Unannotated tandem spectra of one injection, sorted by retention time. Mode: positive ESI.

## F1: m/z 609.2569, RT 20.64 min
mz,intensity
592.260,83
591.253,100
552.546,27
532.202,30
531.332,27
515.216,23
339.097,23
219.148,23

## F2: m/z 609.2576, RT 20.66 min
mz,intensity
593.255,12
592.261,47
591.259,100
559.231,18
531.210,15
381.147,11
263.246,13
233.138,12

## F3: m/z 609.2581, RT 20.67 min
mz,intensity
593.275,19
592.407,16
592.346,19
592.253,52
591.264,100
578.230,21
571.393,15
559.237,16
551.217,13
549.284,17
531.280,26
531.221,19
131.052,15

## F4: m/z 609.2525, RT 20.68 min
mz,intensity
592.267,71
591.404,21
591.264,100
551.236,15
549.230,18
544.159,14
531.306,15
531.234,22
219.138,31
165.125,20

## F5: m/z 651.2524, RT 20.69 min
mz,intensity
633.271,6
503.208,5
384.155,5
299.102,6
295.063,6
249.149,5
166.133,13
165.128,85
147.115,8
132.051,5
131.050,100
109.098,6
107.085,6

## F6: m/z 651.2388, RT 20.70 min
mz,intensity
635.326,5
634.268,7
395.201,5
357.285,5
295.065,20
183.018,5
166.131,8
165.128,100
147.142,5
132.054,6
131.048,79
103.053,5

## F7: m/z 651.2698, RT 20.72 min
mz,intensity
633.258,5
503.204,5
485.191,5
383.152,6
339.066,8
295.058,8
166.130,12
165.127,100
163.110,6
147.117,8
132.051,13
131.049,95
107.087,5
103.055,12

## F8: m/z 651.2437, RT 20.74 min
mz,intensity
637.362,4
635.262,4
356.199,4
295.066,10
249.147,5
166.129,19
165.126,100
164.139,5
147.117,6
132.055,11
131.049,72
103.054,8

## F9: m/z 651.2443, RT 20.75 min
mz,intensity
633.220,6
604.205,5
443.152,5
296.070,8
295.070,8
269.093,6
267.101,5
167.146,9
166.128,16
165.216,6
165.128,100
147.119,10
147.041,5
132.052,16
131.049,83
107.090,8
103.055,9

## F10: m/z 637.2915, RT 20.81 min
mz,intensity
583.508,4
583.295,7
583.260,6
582.244,35
581.467,7
581.234,100
525.191,8
393.102,9
166.128,5
165.134,6

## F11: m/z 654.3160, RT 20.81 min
mz,intensity
639.312,5
638.454,6
638.312,31
637.302,100
582.232,8
581.326,7
581.229,13
295.052,6
166.131,7
165.127,12

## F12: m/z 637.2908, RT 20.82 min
mz,intensity
583.303,5
583.225,6
582.246,24
581.236,100
525.164,10
512.259,4
393.083,6
286.047,4
279.022,4

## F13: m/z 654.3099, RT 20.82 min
mz,intensity
639.295,5
638.299,37
637.302,100
582.239,7
581.237,27
471.289,6
468.378,5
245.170,6
165.128,8
131.048,15

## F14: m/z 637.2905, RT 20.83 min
mz,intensity
585.325,5
583.327,7
583.229,9
582.239,36
581.244,100
525.223,9
525.173,25
393.088,7
337.028,6

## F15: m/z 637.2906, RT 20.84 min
mz,intensity
583.240,4
582.376,5
582.241,33
581.241,100
526.201,5
525.164,11
469.135,4
399.246,4
393.108,8
253.168,5

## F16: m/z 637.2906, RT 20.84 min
mz,intensity
583.254,6
582.341,5
582.246,32
581.404,5
581.238,100
526.234,5
525.241,8
525.175,11
393.082,12
207.160,6

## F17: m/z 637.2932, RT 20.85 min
mz,intensity
637.303,100
602.380,5
592.349,6
582.243,33
581.428,5
581.240,75
525.170,11
219.122,6

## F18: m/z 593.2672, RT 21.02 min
mz,intensity
593.268,100
591.258,15
259.287,5

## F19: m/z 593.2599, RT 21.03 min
mz,intensity
591.265,100
533.307,55

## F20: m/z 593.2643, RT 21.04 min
mz,intensity
591.247,92
533.206,100
320.269,95

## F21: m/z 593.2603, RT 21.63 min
mz,intensity
567.869,20
534.286,33
533.249,100
107.060,23

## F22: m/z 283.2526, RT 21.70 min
mz,intensity
183.107,25
172.167,37
165.134,21
149.130,29
139.107,19
135.115,24
111.116,19
102.094,69
97.101,27
95.084,31
88.077,100
85.102,29
83.087,46
81.078,39
71.086,29
69.069,44

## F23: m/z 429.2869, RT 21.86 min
mz,intensity
149.062,3
132.054,12
131.048,100
103.055,10
97.101,2

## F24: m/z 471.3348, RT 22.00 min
mz,intensity
453.354,9
317.214,11
299.197,8
249.140,20
166.132,18
165.127,100
149.130,34
147.114,22
137.134,27
137.022,11
135.116,25
123.115,18
121.100,17
111.122,9
109.101,35
107.089,16
105.071,8
97.105,8
95.085,26
83.081,9
81.070,74
69.069,20

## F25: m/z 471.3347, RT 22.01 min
mz,intensity
453.334,11
259.129,8
249.153,9
175.146,8
166.129,16
165.127,100
149.129,17
147.116,13
137.132,28
135.116,9
123.118,8
121.102,12
119.084,7
109.101,33
107.084,16
105.072,7
97.102,7
95.085,42
93.069,10
83.084,10
81.069,83
69.069,17

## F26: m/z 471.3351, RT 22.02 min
mz,intensity
453.338,14
317.211,11
315.191,8
249.149,16
231.133,8
166.128,13
165.128,100
149.131,24
147.115,18
137.133,22
137.027,11
135.117,12
123.115,17
121.102,20
119.084,12
109.099,29
107.086,17
105.071,10
95.085,24
93.069,15
81.070,70
69.069,19

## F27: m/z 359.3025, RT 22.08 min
mz,intensity
341.298,25
285.267,5
268.268,7
267.271,16
139.109,5
137.132,12
123.119,12
113.135,7
111.117,20
109.101,36
99.119,16
97.101,24
96.087,5
95.086,45
85.101,73
83.084,29
82.076,6
81.070,41
71.085,100
69.071,10
67.056,18
57.066,6

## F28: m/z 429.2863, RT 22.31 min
mz,intensity
354.776,4
132.054,10
131.050,100
103.053,31

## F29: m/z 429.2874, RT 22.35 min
mz,intensity
211.060,4
207.180,5
132.051,25
131.050,100
103.056,17

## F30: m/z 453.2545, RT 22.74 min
mz,intensity
436.260,5
360.182,7
353.296,6
275.238,6
166.126,15
165.129,100
151.141,6
147.115,21
119.098,6
107.083,13
95.090,6
91.065,10

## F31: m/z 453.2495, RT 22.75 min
mz,intensity
418.263,4
315.121,8
223.274,6
166.130,12
165.127,100
148.119,6
147.119,11
137.139,6

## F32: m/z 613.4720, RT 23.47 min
mz,intensity
613.480,100
596.536,6
596.465,6
595.465,16
479.411,6
461.335,6
361.271,5
355.400,7
337.261,11
335.248,24
333.247,6
331.231,6
261.284,6
261.235,7
259.204,13
203.176,6
151.140,9
149.130,6
147.120,7
133.099,5
123.116,7
109.101,12

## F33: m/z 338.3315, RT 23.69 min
mz,intensity
149.131,31
135.117,23
128.108,24
125.096,16
121.098,20
114.090,28
111.115,31
111.084,12
109.102,27
107.086,18
100.076,26
97.100,69
97.065,14
95.084,32
93.070,13
86.062,17
85.099,24
83.085,100
81.070,28
71.084,18
69.071,52
67.055,13

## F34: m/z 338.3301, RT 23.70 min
mz,intensity
163.151,12
149.132,14
135.117,25
128.107,21
125.095,27
121.102,24
114.091,37
111.117,28
111.080,26
109.102,24
107.086,17
100.076,24
97.100,78
97.064,22
95.086,44
93.070,17
86.060,16
85.101,27
83.084,100
81.070,32
71.086,38
69.070,42

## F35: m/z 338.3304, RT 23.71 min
mz,intensity
135.118,43
128.107,25
125.096,25
123.112,15
121.102,39
114.091,29
111.118,43
111.081,21
109.102,40
107.086,23
100.077,45
97.101,90
97.066,24
95.085,46
93.071,17
86.058,22
85.100,37
83.085,100
81.069,39
71.086,39
69.070,71
67.054,16

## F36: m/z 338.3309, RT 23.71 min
mz,intensity
149.132,20
135.117,26
128.106,24
125.096,18
121.101,26
114.092,32
111.117,32
111.079,21
109.100,17
107.086,18
100.075,32
97.101,92
97.064,21
95.085,45
93.069,17
86.062,16
85.101,26
83.085,100
81.071,30
71.084,34
69.069,60
67.054,24

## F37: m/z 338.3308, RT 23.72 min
mz,intensity
149.133,22
135.118,43
128.106,33
125.096,31
123.116,23
121.099,41
114.091,51
111.116,44
111.080,33
109.100,26
100.076,46
97.101,100
97.064,32
95.086,52
93.070,28
86.060,26
85.101,23
83.085,95
81.069,51
71.085,55
69.070,68
67.055,22

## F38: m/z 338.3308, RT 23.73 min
mz,intensity
149.132,19
142.123,16
135.117,21
128.106,21
125.094,14
123.118,14
121.100,29
114.093,36
111.114,38
111.082,27
109.101,19
107.083,14
100.077,24
97.100,66
97.066,24
95.085,40
86.060,16
85.101,34
83.086,100
81.070,25
71.085,32
69.070,72

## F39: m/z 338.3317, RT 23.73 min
mz,intensity
338.337,20
149.131,16
135.116,32
128.105,30
123.119,18
121.103,28
114.090,32
111.117,40
111.080,29
109.104,22
107.084,25
100.074,38
97.101,76
97.066,24
95.085,45
86.060,16
85.101,24
83.085,100
81.070,30
71.084,39
69.070,71
67.054,18

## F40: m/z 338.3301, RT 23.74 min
mz,intensity
149.132,17
135.116,25
128.107,34
125.129,13
125.094,13
121.099,25
114.093,35
111.117,28
111.079,31
109.100,30
107.087,20
100.077,40
97.101,77
97.063,24
95.085,54
93.070,15
86.059,23
85.100,33
83.085,100
81.069,30
71.085,29
69.069,66

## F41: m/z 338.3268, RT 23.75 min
mz,intensity
153.128,15
149.131,19
142.119,21
135.115,33
128.106,39
125.095,33
121.100,27
114.091,47
111.116,44
111.079,29
109.100,24
100.077,24
97.101,100
97.065,29
95.085,52
93.068,26
86.059,31
85.100,36
83.085,92
81.069,41
71.085,59
69.069,83

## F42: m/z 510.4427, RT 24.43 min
mz,intensity
219.167,8
201.163,24
173.130,6
161.135,6
159.120,15
147.115,11
145.101,26
138.098,11
137.095,100
135.116,34
121.099,7
119.089,6
109.100,8
108.050,6
107.085,20
105.067,9
96.090,8
95.085,8
94.080,6
93.069,47
85.061,16
77.037,6

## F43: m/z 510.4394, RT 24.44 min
mz,intensity
219.185,6
202.162,14
201.162,23
159.122,11
151.107,9
147.114,12
146.101,8
145.101,28
139.138,6
138.098,6
137.096,100
135.115,22
133.099,10
121.103,6
119.083,12
109.099,6
107.084,20
105.067,14
95.084,16
94.077,12
93.069,63
85.063,21

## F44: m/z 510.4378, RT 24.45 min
mz,intensity
219.180,20
202.163,9
201.165,33
159.117,19
151.106,15
147.111,11
145.101,24
138.100,12
137.095,100
136.118,6
135.118,25
121.100,6
119.083,13
117.077,7
109.098,12
107.082,26
96.088,6
95.085,23
93.070,50
91.053,8
85.064,14
81.070,6

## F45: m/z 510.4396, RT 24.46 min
mz,intensity
356.170,6
219.172,11
202.176,7
201.164,26
159.113,9
147.113,20
146.132,7
145.100,51
138.097,10
137.097,100
135.116,41
133.086,7
120.091,9
119.085,6
109.102,9
107.083,16
95.086,7
93.070,64
85.064,28
81.067,6
79.059,7
72.080,6

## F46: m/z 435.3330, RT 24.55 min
mz,intensity
180.107,7
179.106,100
161.096,15
135.116,5
133.099,11
121.064,7
107.087,22
95.087,6
93.071,5
91.055,5

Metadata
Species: Eremophila alternifolia
Acquired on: micrOTOF-Q II
Phylogenetic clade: ag
Setting: eremean
Material: leaf extract
Dataset: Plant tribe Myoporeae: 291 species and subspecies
